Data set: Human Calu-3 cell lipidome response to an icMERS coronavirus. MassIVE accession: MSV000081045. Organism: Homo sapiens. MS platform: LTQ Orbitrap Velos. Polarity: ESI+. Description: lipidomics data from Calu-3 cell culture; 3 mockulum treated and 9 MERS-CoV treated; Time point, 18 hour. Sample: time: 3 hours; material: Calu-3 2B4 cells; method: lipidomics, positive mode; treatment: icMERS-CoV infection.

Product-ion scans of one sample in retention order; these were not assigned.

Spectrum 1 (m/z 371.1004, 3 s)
Major, above 30% of base peak: 266.999,285.009,355.070
Moderate, 5-30%: 149.045,281.052,299.062
Minor, below 5%: 268.978,339.041

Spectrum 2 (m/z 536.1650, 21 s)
Major, above 30% of base peak: 149.045,281.051,299.062,415.036
Moderate, 5-30%: 147.065,221.085,223.063,341.017,344.979,476.840

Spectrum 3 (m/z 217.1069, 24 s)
Major, above 30% of base peak: 155.046,157.088,173.142
Moderate, 5-30%: 116.885,135.126,139.053,149.129,161.094
Minor, below 5%: 145.960,147.954

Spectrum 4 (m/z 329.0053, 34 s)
Major, above 30% of base peak: 251.055,253.005
Moderate, 5-30%: 137.117,149.080,175.076,176.885,209.064,254.730,293.186,311.045

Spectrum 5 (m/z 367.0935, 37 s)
Major, above 30% of base peak: 309.046,340.205
Moderate, 5-30%: 137.005,144.972,150.094,191.092,233.259,241.188,255.305,331.140

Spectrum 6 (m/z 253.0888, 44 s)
Major, above 30% of base peak: 235.195
Moderate, 5-30%: 113.067,135.107,147.036,169.185,175.059,177.103,194.232,217.189,225.126

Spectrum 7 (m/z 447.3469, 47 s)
Major, above 30% of base peak: 431.153
Moderate, 5-30%: 141.061,149.114,289.176,307.101,343.201,429.163,429.896
Minor, below 5%: 353.263,412.254

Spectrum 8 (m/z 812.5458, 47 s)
Major, above 30% of base peak: 207.882,627.560
Moderate, 5-30%: 530.371,629.035,680.269,725.163,725.807
Minor, below 5%: 343.388,528.368,714.672

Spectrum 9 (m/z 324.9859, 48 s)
Major, above 30% of base peak: 324.986
Moderate, 5-30%: 128.953
Minor, below 5%: 93.049,115.148,148.132,160.915,162.951,167.079,191.027,221.918

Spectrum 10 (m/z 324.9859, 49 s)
Major, above 30% of base peak: 307.303
Moderate, 5-30%: 121.093,123.036,225.088,259.298,265.065,283.070,284.164,289.305,308.020

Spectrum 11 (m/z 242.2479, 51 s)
Major, above 30% of base peak: 224.270,225.153
Moderate, 5-30%: 106.987,125.152,183.149,189.202,207.187,219.035

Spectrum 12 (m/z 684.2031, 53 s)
Major, above 30% of base peak: 359.061,429.096
Moderate, 5-30%: 341.305,355.178,383.323,499.466,577.214,616.974,622.196,666.404

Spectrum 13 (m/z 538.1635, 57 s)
Major, above 30% of base peak: 505.169,521.214
Moderate, 5-30%: 195.153,281.152,283.110,294.241,301.071,479.159,502.455,529.993

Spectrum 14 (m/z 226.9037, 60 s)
Major, above 30% of base peak: 209.058,210.220
Moderate, 5-30%: 81.041,109.067,127.117,137.071,169.062,183.822,191.158,199.224

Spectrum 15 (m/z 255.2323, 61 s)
Major, above 30% of base peak: 219.195,237.104,238.178
Moderate, 5-30%: 163.098,176.936,183.237,185.159,195.148,220.185,223.122

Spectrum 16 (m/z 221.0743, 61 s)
Major, above 30% of base peak: 221.074
Moderate, 5-30%: 124.937
Minor, below 5%: 106.118,107.068,161.077,177.140,202.914

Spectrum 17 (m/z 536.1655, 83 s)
Major, above 30% of base peak: 149.045,281.051,299.062,415.036
Moderate, 5-30%: 147.066,221.085,263.905,326.966,341.017,344.977

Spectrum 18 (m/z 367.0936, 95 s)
Major, above 30% of base peak: 307.229,309.100,340.215,349.182
Moderate, 5-30%: 223.094,323.157,325.284,334.362,340.963,367.096

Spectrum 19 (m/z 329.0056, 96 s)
Major, above 30% of base peak: 250.939,252.991
Moderate, 5-30%: 99.083,128.893,174.977,197.167,209.153,270.010,298.966,302.944

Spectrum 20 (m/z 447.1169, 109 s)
Major, above 30% of base peak: 431.189
Moderate, 5-30%: 85.115,141.102,262.965,288.360,289.222,307.278,329.201,343.043,430.455

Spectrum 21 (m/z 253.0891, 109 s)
Major, above 30% of base peak: 139.095,175.035,176.997,183.010,193.005,195.014,197.191,209.050,225.091
Moderate, 5-30%: 125.039

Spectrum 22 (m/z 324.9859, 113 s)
Major, above 30% of base peak: 184.962,283.221,307.142
Moderate, 5-30%: 101.015,111.107,151.095,247.269,289.269,308.038,308.675

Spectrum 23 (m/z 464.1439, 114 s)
Major, above 30% of base peak: 447.092
Moderate, 5-30%: 251.068,365.335,397.432,410.089,444.858,446.076,453.000
Minor, below 5%: 431.262

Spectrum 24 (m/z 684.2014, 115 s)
Major, above 30% of base peak: 429.185
Moderate, 5-30%: 341.063,355.127,358.860,499.866,666.198
Minor, below 5%: 266.949,562.852,640.162,672.056

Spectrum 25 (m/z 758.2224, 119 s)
Major, above 30% of base peak: 265.090,300.182,341.134,429.132,503.222,740.191
Moderate, 5-30%: 281.096,298.975,345.016,359.199

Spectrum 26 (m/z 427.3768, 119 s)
Major, above 30% of base peak: 269.138
Moderate, 5-30%: 110.956,128.943,185.137,203.160,287.308,297.207,315.302,409.051
Minor, below 5%: 340.868

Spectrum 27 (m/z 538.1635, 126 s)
Major, above 30% of base peak: 505.203,521.224
Moderate, 5-30%: 281.274,283.045,520.197
Minor, below 5%: 282.097,299.091,480.340,504.482

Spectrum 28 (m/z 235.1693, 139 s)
Major, above 30% of base peak: 217.143
Moderate, 5-30%: 175.010,179.194,191.097,207.251
Minor, below 5%: 145.025,151.095,180.084

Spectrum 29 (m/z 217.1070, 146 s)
Major, above 30% of base peak: 155.056,173.100,199.107
Moderate, 5-30%: 156.926,161.079,176.000

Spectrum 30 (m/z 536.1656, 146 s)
Major, above 30% of base peak: 149.045,281.051,299.061,415.036
Moderate, 5-30%: 147.066,221.084,223.063,326.965,341.018,344.975
